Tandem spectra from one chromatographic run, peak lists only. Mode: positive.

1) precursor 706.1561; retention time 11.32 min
706.1494 100
687.1364 68
686.8027 63
687.4713 42
703.2234 20
687.8063 19
702.4792 15
703.4771 15
702.9727 13
703.7208 11
702.8152 10
703.1492 6
688.1426 5
692.4744 5
703.9713 5
702.1433 4
685.9557 4
409.2675 3
685.6966 3
438.2924 3
621.4182 2
447.2972 2
686.1996 2
688.4749 2
704.2214 2
679.4536 2
496.3275 2
664.4321 2

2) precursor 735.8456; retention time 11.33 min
735.8354 100
733.4879 2
733.2335 2
687.1356 1
733.7366 1
732.9826 1
496.3263 1
453.2952 1
687.4737 1
467.3086 1
424.2757 1
621.4167 1
438.2904 1
482.3204 1
686.7952 1
395.2517 1
409.2727 1
563.3804 1
389.2532 1
679.4551 1

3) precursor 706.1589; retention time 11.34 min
706.1494 100
686.8027 45
687.1367 42
687.4704 24
703.2289 17
703.4784 13
703.7266 10
687.8042 10
702.4778 9
702.8175 9
702.9757 9
688.1406 4
686.2056 4
703.9675 3
702.1448 3
685.9570 3
703.1503 2
685.6970 2
688.4726 2
115.0785 2
704.2203 2
563.3690 2
663.6831 2
467.3075 1
691.9789 1
117.0952 1
429.2861 1

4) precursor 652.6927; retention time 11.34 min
652.6847 100
649.4291 11
649.1853 10
649.6929 5
519.3347 3
649.9268 2
417.2595 2

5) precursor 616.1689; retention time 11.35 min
616.1617 100
216.9275 4
612.9153 3

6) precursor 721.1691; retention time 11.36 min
721.1598 100
489.3250 1
467.3111 1
438.2879 1
460.2993 1
447.2935 1
701.8140 1
679.4608 1
518.3447 1
431.2848 1
433.2746 1
718.7236 1
409.2648 1
505.3389 1
701.4790 1
117.0966 1
389.2505 1
622.4224 1
402.2606 1
496.8319 1
525.3481 1
718.9800 1
373.2372 1

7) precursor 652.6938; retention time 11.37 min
652.6855 100
649.4194 6
649.1806 5
649.6646 2
417.2716 2
226.9526 2
555.3637 2
650.4400 2
649.9346 2
475.3057 2
424.2823 1
177.1137 1
649.0620 1

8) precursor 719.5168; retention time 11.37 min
716.4834 100
460.3007 61
489.3198 61
431.2794 58
716.1618 58
717.4932 56
438.2885 55
717.2408 55
409.2686 53
716.8258 51
402.2602 50
117.0949 47
491.3204 45
679.4585 45
373.2483 41
518.3467 39
433.2789 39
716.9890 37
375.2364 36
99.0841 36
186.1288 35
607.3984 34
717.9932 34
665.4401 33
505.3360 32

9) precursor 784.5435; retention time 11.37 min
784.5337 100
735.8363 4
721.1632 3
735.4984 3
736.1754 2
687.1393 2
765.1924 1
686.8036 1
453.2994 1
410.7657 1
783.0159 1
720.8206 1
721.8209 1
99.0842 1
424.2763 1
707.4786 1
467.3126 1
736.8401 1
721.4962 1
497.3219 1
706.1268 1
526.3302 1
705.8259 1
706.8271 1
468.8042 1
621.4242 1
681.4355 1
744.2388 1

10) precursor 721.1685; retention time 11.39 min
721.1605 100
431.2845 1
467.3120 1
718.7206 1
438.2896 1
409.2715 1
679.4602 1
402.2591 1
380.2443 1
438.7907 1
489.3185 1
373.2391 1
467.8110 1
460.3040 1
175.1367 1
460.8018 1
496.3297 1
518.3405 1
547.3574 1
117.0955 1
525.3499 1

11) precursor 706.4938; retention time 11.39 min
706.4841 100
687.1385 7
686.8044 5
687.4736 4
703.4768 4
703.2244 3
703.7267 2
496.3316 2
447.2959 2
687.8053 1
467.3085 1
702.9703 1
380.2453 1
679.4600 1
525.3506 1
438.2921 1
389.2544 1
621.4219 1
703.9849 1
409.2667 1
563.3737 1
117.0939 1
313.2045 1
525.8531 1
554.3781 1
505.3330 1
680.4597 1
703.1495 1

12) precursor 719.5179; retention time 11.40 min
716.1525 100
438.2889 95
716.4852 94
447.2909 91
409.2691 85
431.2794 84
547.3596 84
460.2997 79
496.8357 77
717.2423 76
679.4551 74
433.2817 72
505.3322 71
117.0938 68
467.3141 68
665.4402 68
389.2513 68
375.2365 65
402.2592 61
525.3470 59

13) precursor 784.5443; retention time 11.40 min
784.5341 100
735.8414 3
736.1653 2
735.5010 1
706.4819 1
157.1255 1
720.8172 1
721.1572 1
447.2930 1
721.4939 1
740.5078 1
555.8680 1
781.8774 1
380.2503 1
721.8249 1
765.1886 1
563.3734 1
525.3420 1
504.3282 1
496.3355 1
99.0855 1
706.8281 1
424.2730 1
81.0360 1
497.3214 1
525.8516 1
409.2683 1
621.4229 1

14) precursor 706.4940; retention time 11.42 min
706.4844 100
687.1393 2
686.8019 2
703.4760 2
703.2225 2
467.3118 1
702.9742 1
703.7250 1
409.2645 1
438.2891 1
679.4622 1
447.2957 1
389.2495 1
621.4227 1
505.3361 1
380.2477 1
496.3316 1
525.3503 1
467.8080 1
563.3729 1
583.3904 1
496.8326 1
703.9749 1
175.1352 1
687.4691 1
117.0942 1
409.7722 1
554.3692 1

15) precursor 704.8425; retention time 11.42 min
701.8157 100
703.2274 83
702.1475 56
702.9683 51
701.4764 49
438.2896 48
686.8029 40
467.3079 39
447.2951 34
496.3336 33
687.1357 33
409.2677 32
505.3326 31
389.2514 28
702.4774 28
679.4570 26
563.3765 25
621.4174 25
687.4711 20
438.7932 19
685.6981 19
409.7679 18
496.8351 18
554.3739 16
554.8773 16

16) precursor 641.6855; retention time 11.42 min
641.6805 100
638.4185 4
638.6689 2
638.1653 2
439.2878 2
628.4237 2
639.3877 2
395.2550 2
638.7755 2
638.9201 2
453.2963 2

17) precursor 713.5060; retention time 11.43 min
711.2230 100
711.4731 90
710.9691 58
711.7232 46
711.9781 37
687.4703 21
687.1389 21
431.2795 17
438.2874 17
460.2971 16
389.2505 15
409.2661 15
402.2601 14
547.3679 12
467.3076 12
380.2480 12
431.7848 12
117.0947 11
496.3340 11
687.7983 10
373.2350 10
489.3246 9
447.2988 9
710.2431 9
375.2334 8
438.7893 8
433.2798 8
525.3512 8

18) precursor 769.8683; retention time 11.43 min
769.8595 100
720.8217 4
721.1611 4
721.4995 3
706.4899 3
721.8275 2
706.1537 2
438.2882 2
750.5093 2
117.0953 2
750.1846 1
562.3656 1
554.3708 1
226.9525 1
750.8488 1
766.1921 1
767.5322 1
505.3326 1
417.2618 1
737.4981 1
598.4065 1
446.2874 1
766.5235 1
768.2635 1
475.3119 1
706.8168 1
768.0472 1
496.3314 1

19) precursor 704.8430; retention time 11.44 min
703.2254 100
701.8158 85
438.2909 76
701.4762 75
679.4590 72
467.3116 69
447.2924 65
389.2524 63
496.3315 58
467.8079 57
702.1472 57
702.9744 57
409.2690 55
563.3749 52
525.3506 52
438.7917 47
505.3355 42
621.4203 40
380.2477 39
702.4786 39
686.8044 37
117.0956 36
583.3945 36
409.7667 31

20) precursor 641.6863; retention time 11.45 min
641.6792 100
395.2554 2
482.3150 2
639.1143 2
638.1708 2
638.4373 2
638.9174 2
496.3404 2
403.2462 2
226.9545 1
533.8464 1
592.8986 1
177.1059 1

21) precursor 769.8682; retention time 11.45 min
769.8585 100
721.1670 3
720.8244 3
721.5026 2
706.8143 2
706.1546 2
706.4888 2
750.5157 1
721.8310 1
504.3250 1
496.3257 1
157.1285 1
89.0630 1
563.3820 1
767.5103 1
405.2439 1
389.2485 1
453.2903 1
750.8357 1
87.0511 1
447.2959 1
475.3071 1
562.8779 1
402.2486 1
767.1857 1
511.3436 1
621.4175 1
767.7722 1

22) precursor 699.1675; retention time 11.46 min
438.2903 100
467.3112 84
447.2933 70
496.3337 66
409.2694 66
696.7159 64
380.2473 63
525.3534 57
389.2551 46
467.8109 44
117.0954 36
409.7705 35
621.4209 35
505.3379 34
554.3748 34
563.3723 33
696.9598 30
351.2300 28
525.8531 28
496.8316 28
438.7933 27
313.2025 26
697.2171 26
679.4656 25
380.7479 24
157.1251 23
612.4060 23
186.1264 22

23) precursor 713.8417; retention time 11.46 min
711.4770 100
711.2209 94
710.9724 51
711.7251 48
711.9802 24
711.8036 19
489.3257 18
409.2662 15
438.2882 14
431.2800 13
712.1421 13
402.2575 12
438.7933 11
389.2542 10
467.3068 10
496.3344 9
380.2474 9
431.7839 9
447.2920 9
467.8121 9
505.3309 9
460.3015 8
712.2233 8
433.2779 8
117.0932 8
115.0797 8
518.3400 8
313.1975 7

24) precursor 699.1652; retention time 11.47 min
438.2891 100
467.3122 95
409.2672 77
380.2488 73
496.3282 65
447.2957 62
525.3512 56
389.2492 52
554.3745 48
505.3338 43
351.2289 43
438.7943 41
496.8304 40
467.8122 40
117.0956 39
409.7728 38
696.9639 36
583.3983 31
696.4662 31
525.8563 31
563.3765 31
679.4600 29
233.1770 27
157.1068 25
696.7137 25
621.4172 24
175.1366 22
313.2019 22

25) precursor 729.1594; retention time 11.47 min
706.4854 100
706.1508 88
706.8195 67
707.1564 35
707.4912 15
707.8252 7
711.2158 4
710.9716 4
725.4974 3
726.1508 3
711.7274 3
726.4872 3
707.0896 3
725.8384 2

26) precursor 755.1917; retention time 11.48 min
755.1841 100
706.1507 9
706.4843 8
706.8144 7
735.5004 5
735.8353 4
736.1812 3
707.1527 3
438.2936 2
711.2150 2
707.4867 2
751.5089 2
175.1381 2
753.4982 2
453.2971 1
736.5165 1
424.7807 1
511.8385 1
651.4360 1
132.1087 1
447.2827 1
389.2505 1
621.4219 1
99.0832 1
395.2508 1
554.3731 1
496.3310 1
710.9824 1

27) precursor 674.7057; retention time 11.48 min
674.6987 100
525.3498 4

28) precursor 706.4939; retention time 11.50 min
706.4856 100
438.2892 1
409.2683 1
496.3315 1
467.3091 1
447.2963 1
380.2480 1
679.4597 1
389.2523 1
621.4187 1
438.7917 1
554.3731 1
505.3336 1
525.3539 1
703.2343 1
496.8324 1

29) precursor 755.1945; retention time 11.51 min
755.1839 100
706.4854 8
706.1504 5
706.8215 4
707.1517 3
735.5016 2
735.8433 2
453.2918 2
482.3192 1
753.5122 1
447.2910 1
424.2737 1
511.8335 1
409.2700 1
736.5162 1
752.5198 1
736.1748 1
467.3106 1
711.4844 1
735.7444 1
505.3371 1
482.8130 1
540.3546 1
707.4927 1
424.7730 1
175.1376 1
132.1058 1
739.4943 1

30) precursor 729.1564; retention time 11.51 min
706.4864 100
706.1512 90
706.8191 65
707.1535 31
707.4863 12
725.5018 6
707.8270 5
725.8319 5
726.4899 4
726.1661 4
711.4710 3
711.2220 3
726.8215 3
710.9761 2
706.0065 2

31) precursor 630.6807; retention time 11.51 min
630.6724 100
158.9677 3
627.4232 3
627.6643 3
627.1678 2
226.9526 2

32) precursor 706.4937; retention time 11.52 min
706.4859 100
438.2906 1
447.2951 1
467.3117 1
409.2702 1
679.4632 1
380.2462 1
389.2520 1
525.3525 1
496.3322 1
563.3774 1
621.4191 1
505.3341 1
409.7708 1
117.0953 1
554.3760 1
467.8112 1
496.8346 1

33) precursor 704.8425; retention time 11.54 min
496.3309 100
467.3102 99
447.2942 87
409.2697 81
438.2905 80
389.2528 69
679.4593 67
563.3767 58
621.4177 57
703.2246 56
525.3538 56
380.2475 54
505.3359 51
554.3731 47
702.9771 45
409.7701 43
438.7913 43
496.8350 40
467.8137 40
689.4620 35
689.2051 34
351.2287 33
583.3926 32
331.2127 31
186.1265 30
622.4208 30
525.8538 29
313.2023 29

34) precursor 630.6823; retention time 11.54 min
630.6733 100
158.9671 5
226.9530 4

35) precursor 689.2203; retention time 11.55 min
687.1389 100
686.8046 71
687.4727 54
685.7125 19
108.0911 9
613.4113 7
686.2068 7
117.0939 7
137.1118 6
686.4595 6
685.4614 6
670.4562 6
115.0788 5
678.4586 5
175.1404 5
563.3736 5
679.4586 5
87.0468 4
461.8009 4
157.1257 4
216.9252 4
197.1167 4
674.6959 4
677.2165 4
374.2335 4
685.9556 4

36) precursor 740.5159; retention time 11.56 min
740.5089 100
721.1622 26
720.8242 24
721.4943 16
721.8264 7
737.5049 5
132.1058 5
700.2247 3
722.4841 3
371.2411 3
737.2394 3
721.9818 2
722.1893 2
706.4800 2
706.1503 2
722.7181 2
438.2883 2
496.3387 2
621.4303 2
118.0911 2
117.0959 2
525.3530 2
724.4930 2
736.8551 2
447.2926 2
737.1686 2
175.1390 2
157.1259 1

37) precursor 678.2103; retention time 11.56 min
678.2039 100
674.9532 16
674.7005 15
675.2122 9
675.4589 6
674.4535 5
676.4724 4
675.9648 3
641.9423 3
313.1990 3
663.4359 3
663.6796 2
454.6539 2
482.3193 2

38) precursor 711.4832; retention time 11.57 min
707.8206 100
711.4767 56
708.1562 42
707.4844 33
709.7411 11
708.4919 11
707.1410 9
706.8153 9
709.9728 7
706.4971 6
496.8306 6
467.3126 5
489.3150 5
709.2347 5
687.1383 4
709.4890 4
518.3483 4
431.2758 4
547.3622 4
700.2130 4
402.2602 4
409.2708 4
679.4497 4
708.8365 4
689.2151 4
467.8135 3
496.3273 3
691.9764 3

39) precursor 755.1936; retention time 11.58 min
755.1844 100
706.4876 3
706.8223 2
706.1531 2
409.2688 1
496.3303 1
482.3208 1
707.1483 1
737.5045 1
424.2791 1
511.3394 1
453.3000 1
540.3616 1
117.0967 1
380.2472 1
395.2550 1
679.4580 1
467.3134 1
563.3766 1
505.3408 1
540.8617 1
447.2925 1
453.7993 1
482.8198 1
467.8128 1
753.2692 1
389.2505 1
233.1779 1

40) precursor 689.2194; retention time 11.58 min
689.2097 100
686.8010 17
687.1396 16
687.4730 12
175.1380 4
389.2523 3
621.4139 3
685.9664 2
505.3395 2
157.1256 2
115.0799 2
685.4575 2
679.4553 2
686.2084 2
188.1053 2
482.3173 2
570.3615 2
215.1508 2
432.7857 2
438.7948 2
468.3028 2
685.7089 1
431.2854 1

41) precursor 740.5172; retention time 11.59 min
740.5089 100
721.1630 7
721.4966 6
720.8250 5
132.1055 2
721.8251 2
467.3100 2
737.4947 2
700.4790 1
736.7420 1
518.3425 1
700.2245 1
679.4587 1
722.1788 1
409.2657 1
86.0990 1
736.1703 1
226.9543 1
380.7508 1
563.3758 1
700.7211 1
722.4673 1
342.2276 1
621.4225 1
467.8164 1
438.2860 1
402.2539 1
496.3267 1

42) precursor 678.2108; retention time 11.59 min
678.2032 100
674.9523 6
674.7028 5
675.2036 3
664.2012 2
663.9390 2
461.3040 2
519.3342 2
555.3773 2
176.0695 2
533.3463 2

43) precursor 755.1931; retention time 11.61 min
755.1845 100
706.8188 2
706.4853 2
706.1564 1
707.1559 1
453.2962 1
409.2720 1
482.3154 1
511.3382 1
679.4683 1
424.2782 1
438.2854 1
467.3070 1
99.0846 1
460.3112 1
569.3749 1
402.2610 1
366.2314 1
389.2455 1
737.5028 1
707.4974 1
753.5140 1
395.2503 1
496.3370 1

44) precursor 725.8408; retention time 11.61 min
725.8340 100
706.1508 89
706.4852 85
706.8212 65
707.1563 25
722.2375 9
722.1648 8
722.4894 7
707.4895 6
722.9825 4
722.7458 3
711.4768 3
621.4231 3
724.2436 3
706.0679 3
706.6400 2
707.8287 2
467.3161 2
563.3840 2
721.8309 2

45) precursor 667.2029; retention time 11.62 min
667.1967 100
664.4380 13
663.9452 11
663.6927 11
664.1952 9
663.4365 6
417.2646 4
158.9678 4
226.9538 3
652.6860 3
511.3417 2

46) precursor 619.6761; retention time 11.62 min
617.4270 100
226.9578 57
158.9675 49
617.3286 48
216.9270 39
380.2505 39

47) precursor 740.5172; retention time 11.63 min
740.5096 100
736.9877 2
737.2370 2
736.7437 2
721.4958 1
737.4954 1
489.3210 1
554.3698 1
721.1672 1
720.8205 1
563.3752 1
505.3365 1
431.2730 1
179.1182 1
438.7921 1
389.2518 1
679.4656 1
723.4865 1
409.2708 1
665.4479 1
621.4186 1
496.3319 1
438.2867 1
233.1768 1
467.8215 1
447.2936 1
115.0817 1
467.3174 1

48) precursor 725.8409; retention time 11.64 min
725.8342 100
706.4860 36
706.1520 32
706.8193 19
707.1552 9
722.4834 4
722.2250 3
722.1643 2
438.2925 2
380.2502 2
233.1778 2
707.4882 2
679.4724 2
722.7395 2
496.8339 1
525.3596 1
467.3197 1
409.7651 1
447.2948 1
612.4175 1
409.2714 1
711.4770 1
723.4950 1
724.2497 1
313.1964 1
525.8455 1
706.7226 1
722.9781 1

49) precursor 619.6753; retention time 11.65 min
619.6675 100
176.0716 3
226.9520 3
617.4808 2

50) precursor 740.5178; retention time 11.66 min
740.5101 100
737.2467 2
737.4933 2
736.9809 2
736.7376 1
402.2610 1
438.2944 1
679.4649 1
489.3206 1
491.3198 1
467.3110 1
373.2395 1
431.2789 1
460.3007 1
525.3511 1
665.4438 1
518.3440 1
720.8302 1
409.2679 1
389.2546 1
496.8363 1
380.2549 1
447.3010 1
547.3713 1
725.8332 1
721.9753 1

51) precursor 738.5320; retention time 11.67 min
736.7406 100
736.9899 77
736.4929 67
431.2828 27
460.3047 25
735.4943 24
117.0968 22
467.3089 18
496.3245 18
723.4755 16
735.8338 16
736.2482 15
373.2357 15
735.7495 15
447.3008 14
489.8276 14
157.1257 14
554.8723 14
706.8290 13
735.9973 13
380.2488 12
736.1744 12
115.0789 11
489.3170 11
549.3588 11
679.4526 11

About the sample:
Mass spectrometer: impact
Preparation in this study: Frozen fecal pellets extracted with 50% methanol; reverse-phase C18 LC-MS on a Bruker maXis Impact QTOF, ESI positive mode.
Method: LC-MS C18 positive ESI, maXis Impact
Run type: pooled QC
Keywords: Chagas, fecal, Trypanosoma cruzi
MassIVE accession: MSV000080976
